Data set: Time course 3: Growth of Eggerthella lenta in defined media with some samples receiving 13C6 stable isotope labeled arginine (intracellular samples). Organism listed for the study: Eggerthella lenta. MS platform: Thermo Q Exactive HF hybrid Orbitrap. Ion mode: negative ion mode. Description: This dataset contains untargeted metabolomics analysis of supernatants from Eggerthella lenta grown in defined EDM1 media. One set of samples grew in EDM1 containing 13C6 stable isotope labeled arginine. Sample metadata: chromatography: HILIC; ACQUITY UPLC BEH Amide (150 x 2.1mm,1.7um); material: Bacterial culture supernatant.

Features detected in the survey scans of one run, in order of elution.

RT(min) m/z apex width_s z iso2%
5.88 183.848 9.4e3 33 - -
5.89 90.988 5.5e4 15 - -
5.89 159.879 9.8e3 36 - -
5.89 158.046 9.6e3 20 - -
5.89 233.936 9.1e3 24 - -
5.89 316.833 8.4e3 9 - -
5.89 210.867 7.2e3 5 - -
5.90 189.810 2.0e4 23 - -
5.90 116.996 1.4e4 18 - -
5.90 128.009 1.1e4 18 - -
5.90 82.972 7.6e3 7 - -
5.91 214.821 1.3e4 18 - -
5.91 150.002 1.0e4 26 - -
5.91 132.030 8.1e3 12 - -
5.93 91.006 4.4e4 5 - -
5.93 61.979 4.2e4 13 - -
5.94 342.835 7.8e3 6 - -
5.95 187.870 2.0e4 20 - -
5.95 132.896 1.2e4 20 - -
5.97 187.098 9.7e3 65 - -
5.97 189.088 7.7e3 11 - -
5.97 316.909 7.5e3 14 - -
5.97 384.862 7.4e3 12 - -
5.98 128.878 6.5e4 62 - -
5.98 167.837 8.8e3 53 - -
5.98 234.872 7.3e3 13 - -
5.99 129.976 7.2e4 50 - -
5.99 91.019 5.0e4 8 - -
5.99 100.905 1.0e4 7 - -
5.99 231.939 8.4e3 5 - -
5.99 85.004 8.2e3 5 - -
5.99 256.921 8.0e3 11 - -
5.99 333.896 8.0e3 14 - -
5.99 256.955 7.1e3 5 - -
6.00 325.862 5.8e4 87 - -
6.00 341.836 2.5e4 36 - -
6.00 359.878 1.3e4 32 - -
6.00 191.863 1.2e4 12 - -
6.00 189.864 1.2e4 23 - -
6.00 214.081 1.1e4 53 - -
